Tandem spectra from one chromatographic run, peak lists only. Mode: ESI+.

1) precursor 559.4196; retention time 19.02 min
very strong, > 60 %: 559.4185. weak, ≤ 5 %: 245.9368 483.3406 556.3624 462.0176 556.4599 557.4678 218.9771 230.9378 327.0882.

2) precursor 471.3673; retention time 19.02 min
very strong, > 60 %: 471.3659. medium, 5–25 %: 468.1031 469.0993 469.3250 226.9494 469.2971. weak, ≤ 5 %: 438.1833 440.7911 388.9541 469.7762.

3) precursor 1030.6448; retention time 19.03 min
very strong, > 60 %: 1030.6458. medium, 5–25 %: 226.9492 375.2983. weak, ≤ 5 %: 441.2783 442.3095 1012.5792 461.4359 574.9594 693.4139 447.1108.

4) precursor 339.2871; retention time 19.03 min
very strong, > 60 %: 339.2851. strong, 25–60 %: 337.1393. medium, 5–25 %: 237.0327 277.1518 53.9715 269.1389 270.9738 296.1718 337.1995 165.0855.

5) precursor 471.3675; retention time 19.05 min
very strong, > 60 %: 471.3660. medium, 5–25 %: 469.1008 468.1024. weak, ≤ 5 %: 469.3332 468.2846 268.9756 468.8576 409.3232 438.2165 220.1213.

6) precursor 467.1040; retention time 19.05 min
very strong, > 60 %: 467.1027. weak, ≤ 5 %: 255.1373 201.9364 139.1311 417.9980 422.3552 293.3594 304.3070 331.0938 335.6931.

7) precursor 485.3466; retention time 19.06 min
very strong, > 60 %: 485.3459. strong, 25–60 %: 441.2964. medium, 5–25 %: 442.2942 482.2579 284.9460 316.1626 483.2999 158.9649 282.9504 155.1338.

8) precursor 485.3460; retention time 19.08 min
very strong, > 60 %: 485.3444. strong, 25–60 %: 441.2969. medium, 5–25 %: 442.3046 412.3281 445.3024 482.8008 301.9849 216.9171 431.2691 352.9011.

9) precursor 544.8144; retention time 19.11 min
very strong, > 60 %: 544.8150. medium, 5–25 %: 130.1642 506.9567 541.3677 247.1081 363.1325 541.3337 421.1485 510.3412 472.4923.

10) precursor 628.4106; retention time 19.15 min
very strong, > 60 %: 628.4072. medium, 5–25 %: 625.6431 547.8305 624.6219 626.6243 605.8784 311.2922 253.1837 458.2343 625.5369.

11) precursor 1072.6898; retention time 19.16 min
very strong, > 60 %: 1072.6920. strong, 25–60 %: 1068.6456 1067.6428. medium, 5–25 %: 1069.6471 1066.6324 1059.6674 1068.5723 158.9630 226.9505 1044.6699.

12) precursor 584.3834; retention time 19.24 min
very strong, > 60 %: 584.3755. medium, 5–25 %: 226.9469 158.9654 379.9232 189.1435 243.9520 346.0880 125.1296 309.9991 227.9496.

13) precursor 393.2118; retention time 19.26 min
very strong, > 60 %: 393.2097. weak, ≤ 5 %: 261.2628 350.9052 270.8131 270.2206 238.1769 358.4113 335.1789 253.1490 221.1323.

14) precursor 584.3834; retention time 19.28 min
very strong, > 60 %: 584.3781. medium, 5–25 %: 226.9516 447.8980 555.8237 379.8935 247.8246 158.9634 582.3779 302.2330 383.0672.

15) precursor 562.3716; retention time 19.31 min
very strong, > 60 %: 562.3661. strong, 25–60 %: 559.5136 226.9499 559.3765. medium, 5–25 %: 560.5125 362.9217 560.3870 173.0794 430.9112 130.1592.

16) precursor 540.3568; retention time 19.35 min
very strong, > 60 %: 540.3568. medium, 5–25 %: 441.2979 265.9626 302.9181 473.1077. weak, ≤ 5 %: 396.3366 340.9609 538.3688 232.1339 361.8182.

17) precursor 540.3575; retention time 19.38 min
very strong, > 60 %: 540.3552. medium, 5–25 %: 265.9624 441.2944 200.9454. weak, ≤ 5 %: 442.2968 226.9650 489.7095 538.3264 538.3807 46.0369.

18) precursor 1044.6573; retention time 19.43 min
very strong, > 60 %: 1044.6549. strong, 25–60 %: 226.9497. medium, 5–25 %: 430.9097 906.8231 685.4550 838.8503 498.9153 800.4788 270.9821 441.3308.

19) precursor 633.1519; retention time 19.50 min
very strong, > 60 %: 633.1485. strong, 25–60 %: 631.4332. medium, 5–25 %: 430.9087 158.9613 226.9485 630.5480 362.9255 631.4950 496.3340 295.9417.

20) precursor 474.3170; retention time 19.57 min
very strong, > 60 %: 474.3154. medium, 5–25 %: 363.8575 215.0917 432.1704 388.0158 201.9389 309.2217 471.3254 472.7349 434.3952.

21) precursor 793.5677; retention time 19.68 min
very strong, > 60 %: 793.5654. medium, 5–25 %: 430.9112 226.9110 412.9058 791.7188 706.9895 386.1682 212.8759 660.8380 682.9958.

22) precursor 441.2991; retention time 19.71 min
very strong, > 60 %: 441.2961. medium, 5–25 %: 438.4028 226.9458 372.1652. weak, ≤ 5 %: 226.9798 343.2720 312.8394 157.1304 275.1532 420.9685.

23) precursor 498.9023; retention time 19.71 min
very strong, > 60 %: 226.9507. strong, 25–60 %: 158.9627 362.9232. medium, 5–25 %: 455.3115 297.0141 456.3196 496.3266 442.2978 430.9171 227.9510.

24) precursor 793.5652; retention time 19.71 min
very strong, > 60 %: 793.5618. strong, 25–60 %: 226.9518. medium, 5–25 %: 158.9662 294.9357 430.9083 283.0936 791.7005 378.8839 216.9285 498.9027.

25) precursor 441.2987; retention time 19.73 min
very strong, > 60 %: 441.2977. medium, 5–25 %: 371.1587 438.2744 408.2720 399.2060 421.3691 346.8474 409.2740 304.9732 439.3733.

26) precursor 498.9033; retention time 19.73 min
very strong, > 60 %: 226.9500. medium, 5–25 %: 227.9560 496.3322 430.9213 362.9246 455.3092 294.9377 158.9621 456.3197 441.2958.

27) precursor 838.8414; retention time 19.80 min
very strong, > 60 %: 226.9507. strong, 25–60 %: 566.8883 362.9278 702.8648. medium, 5–25 %: 430.9124 158.9615 634.8788 770.8492 294.9351 312.6712.

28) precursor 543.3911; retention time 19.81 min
very strong, > 60 %: 543.3842. medium, 5–25 %: 158.9610 224.9811 183.0022 226.9401 297.9855 336.9294 512.3120 541.3372 540.5446.

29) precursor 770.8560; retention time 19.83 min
very strong, > 60 %: 226.9499. strong, 25–60 %: 430.9163 498.9003 362.9311. medium, 5–25 %: 566.8875 158.9628 294.9358 702.8589 148.9084 190.9851.

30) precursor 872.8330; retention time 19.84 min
very strong, > 60 %: 226.9505. strong, 25–60 %: 430.9199 362.9251. medium, 5–25 %: 455.3126 566.8899 634.8641 634.9078 442.2993 441.2992 258.8877.

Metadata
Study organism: Microbial and fungal isolates from lichen
Acquired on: maXis
Study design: Microbial isolates (bacteria, fungi, cyanobacteria) were cultured from a Peltigera hymenina lichen on different agar media and extracted for LC-MS/MS. The data were co-networked with lichen scrape spectra to assign molecules to producer microbes.
Run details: material: agar culture extract
Dataset: Lichen isolates
